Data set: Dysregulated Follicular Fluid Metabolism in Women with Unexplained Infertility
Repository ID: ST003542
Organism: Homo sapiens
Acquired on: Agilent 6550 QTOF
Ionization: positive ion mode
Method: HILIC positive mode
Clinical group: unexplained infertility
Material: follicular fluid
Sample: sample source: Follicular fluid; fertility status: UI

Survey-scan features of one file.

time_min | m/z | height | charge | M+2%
1.42 | 776.560 | 5.5e3 | 1 | -
1.42 | 869.688 | 3.6e3 | - | -
1.42 | 831.625 | 2.9e3 | - | -
1.47 | 751.559 | 6.6e3 | - | -
1.47 | 755.596 | 5.8e3 | - | -
1.47 | 779.594 | 4.6e3 | - | -
1.47 | 153.064 | 3.3e3 | - | -
1.47 | 772.521 | 3.1e3 | - | -
1.47 | 627.528 | 2.8e3 | - | -
1.47 | 449.343 | 2.1e3 | - | -
1.52 | 740.515 | 5.9e3 | - | -
1.52 | 827.687 | 5.7e3 | 1 | -
1.52 | 304.297 | 5.1e3 | - | -
1.52 | 532.394 | 4.8e3 | 1 | -
1.52 | 849.625 | 4.2e3 | - | -
1.52 | 718.809 | 2.6e3 | - | -
1.52 | 268.261 | 2.5e3 | - | -
1.52 | 332.328 | 2.4e3 | - | -
1.52 | 715.569 | 2.4e3 | - | -
1.52 | 917.818 | 2.4e3 | - | -
1.52 | 685.558 | 2.3e3 | - | -
1.58 | 851.638 | 6.1e3 | - | -
1.58 | 739.509 | 4.0e3 | - | -
1.58 | 443.274 | 3.1e3 | - | -
1.58 | 666.462 | 2.0e3 | - | -
1.58 | 371.323 | 2.0e3 | - | -
1.62 | 532.403 | 4.8e3 | - | -
1.62 | 746.840 | 3.1e3 | - | -
1.62 | 446.241 | 2.9e3 | - | -
1.62 | 157.143 | 2.2e3 | - | -
1.66 | 123.115 | 2.3e3 | - | -
1.66 | 362.171 | 2.1e3 | - | -
1.66 | 476.249 | 1.6e3 | - | -
1.74 | 398.322 | 6.5e3 | - | -
1.74 | 221.168 | 4.0e3 | - | -
1.74 | 240.230 | 3.4e3 | - | -
1.74 | 868.541 | 2.6e3 | - | -
1.74 | 218.083 | 1.9e3 | - | -
1.74 | 800.545 | 1.9e3 | - | -
1.78 | 952.622 | 6.4e3 | - | -
1.78 | 897.627 | 4.4e3 | 1 | -
1.78 | 980.651 | 4.1e3 | 1 | -
1.78 | 159.045 | 4.1e3 | - | -
1.78 | 343.292 | 4.0e3 | - | -
1.78 | 263.103 | 3.9e3 | - | -
1.78 | 396.307 | 3.5e3 | - | -
1.78 | 118.121 | 3.2e3 | - | -
1.78 | 515.408 | 3.2e3 | - | -
1.78 | 840.512 | 2.1e3 | - | -
1.78 | 100.111 | 2.0e3 | - | -
1.78 | 122.095 | 1.9e3 | - | -
1.78 | 839.508 | 1.7e3 | - | -
1.85 | 118.085 | 5.5e3 | - | -
1.85 | 249.074 | 4.8e3 | - | -
1.85 | 204.067 | 4.7e3 | - | -
1.85 | 697.519 | 4.4e3 | 1 | -
1.85 | 674.524 | 4.1e3 | - | -
1.85 | 754.577 | 4.0e3 | - | -
1.85 | 352.187 | 3.5e3 | - | -
1.85 | 368.181 | 3.5e3 | - | -
1.85 | 978.635 | 3.4e3 | 1 | -
1.85 | 421.208 | 3.1e3 | - | -
1.85 | 146.091 | 3.0e3 | - | -
1.85 | 391.198 | 2.8e3 | - | -
1.85 | 333.109 | 2.5e3 | - | -
1.85 | 866.533 | 2.3e3 | - | -
1.85 | 160.107 | 2.1e3 | - | -
1.85 | 425.204 | 2.0e3 | - | -
1.85 | 407.193 | 2.0e3 | - | -
1.85 | 496.417 | 1.9e3 | - | -
1.85 | 595.584 | 1.9e3 | - | -
1.85 | 439.217 | 1.8e3 | - | -
1.85 | 225.133 | 1.6e3 | - | -
1.85 | 332.161 | 1.6e3 | - | -
1.90 | 320.161 | 5.2e3 | - | -
1.90 | 372.307 | 4.5e3 | - | -
1.90 | 647.505 | 3.8e3 | - | -
1.90 | 380.182 | 3.2e3 | - | -
1.90 | 199.153 | 3.1e3 | - | -
1.90 | 443.229 | 2.7e3 | - | -
1.90 | 516.417 | 2.6e3 | - | -
1.90 | 391.280 | 2.0e3 | - | -
1.90 | 139.049 | 1.7e3 | - | -
1.90 | 645.489 | 1.6e3 | - | -
1.94 | 336.156 | 5.6e3 | - | -
1.94 | 976.622 | 3.9e3 | 1 | -
1.94 | 844.644 | 3.4e3 | - | -
1.94 | 543.337 | 2.2e3 | - | -
1.94 | 864.513 | 1.9e3 | - | -
1.94 | 309.235 | 1.8e3 | - | -
1.94 | 409.208 | 1.5e3 | - | -
2.01 | 862.503 | 2.0e3 | - | -
2.01 | 870.663 | 1.6e3 | - | -
2.01 | 615.449 | 1.5e3 | - | -
2.05 | 844.518 | 5.9e3 | 1 | -
2.05 | 567.425 | 4.8e3 | - | -
2.05 | 872.547 | 3.8e3 | 1 | -
2.05 | 868.647 | 3.8e3 | 1 | -
2.05 | 874.659 | 2.9e3 | 1 | -
2.05 | 846.632 | 2.7e3 | 1 | -
